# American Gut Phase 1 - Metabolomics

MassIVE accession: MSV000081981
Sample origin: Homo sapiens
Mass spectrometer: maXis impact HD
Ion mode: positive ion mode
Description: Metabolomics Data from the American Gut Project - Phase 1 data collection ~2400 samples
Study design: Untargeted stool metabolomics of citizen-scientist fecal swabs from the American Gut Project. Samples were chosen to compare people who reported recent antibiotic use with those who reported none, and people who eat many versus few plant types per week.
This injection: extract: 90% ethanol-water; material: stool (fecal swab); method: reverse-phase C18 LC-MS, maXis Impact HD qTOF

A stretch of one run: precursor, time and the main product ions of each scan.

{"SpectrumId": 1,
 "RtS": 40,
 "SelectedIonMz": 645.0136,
 "peaks": [[205.0146, 528], [301.1121, 434], [366.0010, 453], [394.0695, 415], [481.0713, 434], [483.5786, 999], [489.0503, 603], [507.7025, 490], [537.0376, 415], [642.0074, 528]]}

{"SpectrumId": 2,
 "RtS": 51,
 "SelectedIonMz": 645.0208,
 "peaks": [[201.9577, 370], [251.0965, 506], [283.0854, 284], [371.9952, 321], [392.9431, 407], [404.8946, 358], [414.1409, 296], [517.5341, 308], [600.0677, 382], [645.0205, 999]]}

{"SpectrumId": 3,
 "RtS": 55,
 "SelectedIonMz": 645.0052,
 "peaks": [[265.0622, 229], [310.0151, 302], [367.4117, 229], [415.0307, 321], [431.9417, 311], [439.8988, 339], [495.4528, 275], [496.1062, 348], [642.0084, 256], [645.0073, 999]]}

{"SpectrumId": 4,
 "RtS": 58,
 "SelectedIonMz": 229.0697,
 "peaks": [[156.1029, 743], [163.9336, 697], [166.1230, 534], [186.9526, 558], [201.1213, 999], [204.9632, 581], [206.0292, 604], [208.1437, 836], [226.8787, 813], [227.1510, 558]]}

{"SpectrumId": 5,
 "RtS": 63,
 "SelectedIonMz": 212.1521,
 "peaks": [[88.0477, 67], [89.0575, 142], [101.0615, 90], [133.0888, 122], [137.0807, 78], [149.9394, 72], [161.0591, 93], [182.9910, 107], [195.0935, 104], [195.1219, 999]]}

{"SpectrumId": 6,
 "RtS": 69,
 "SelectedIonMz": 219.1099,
 "peaks": [[90.9756, 177], [120.0477, 206], [126.0480, 142], [133.0653, 142], [182.0765, 177], [187.9768, 276], [193.0446, 191], [201.0733, 149], [217.1049, 914], [219.1134, 999]]}

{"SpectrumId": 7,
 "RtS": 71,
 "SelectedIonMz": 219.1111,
 "peaks": [[100.0730, 146], [113.0347, 146], [123.1165, 153], [162.0911, 193], [164.0687, 166], [176.9295, 320], [198.9090, 140], [202.1144, 140], [214.9335, 153], [217.1072, 999]]}

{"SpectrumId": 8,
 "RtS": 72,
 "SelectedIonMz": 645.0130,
 "peaks": [[368.0007, 666], [389.9385, 937], [418.0578, 541], [459.9940, 583], [495.8839, 666], [505.8071, 500], [586.9101, 666], [618.9256, 625], [640.0558, 416], [645.0158, 999]]}

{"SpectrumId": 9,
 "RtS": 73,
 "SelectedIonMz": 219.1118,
 "peaks": [[130.0504, 156], [133.0953, 150], [184.9278, 144], [196.0536, 167], [196.9451, 173], [200.9206, 173], [201.1417, 104], [202.0486, 98], [217.1041, 999]]}

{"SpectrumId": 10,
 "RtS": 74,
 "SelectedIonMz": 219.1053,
 "peaks": [[118.9352, 93], [136.9301, 101], [144.0547, 101], [155.1573, 147], [217.1043, 999]]}

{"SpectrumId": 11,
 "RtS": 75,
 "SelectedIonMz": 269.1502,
 "peaks": [[109.0748, 110], [134.9431, 67], [168.0616, 148], [169.0688, 70], [169.0898, 75], [223.1073, 97], [242.9182, 108], [244.8872, 81], [248.0840, 73], [269.1479, 999]]}

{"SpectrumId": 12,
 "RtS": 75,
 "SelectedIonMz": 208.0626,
 "peaks": [[103.0394, 91], [119.0726, 159], [144.0580, 82], [162.0540, 999], [163.0952, 143], [167.1223, 71], [171.1140, 74], [171.9137, 99], [191.0497, 91], [208.0624, 247]]}
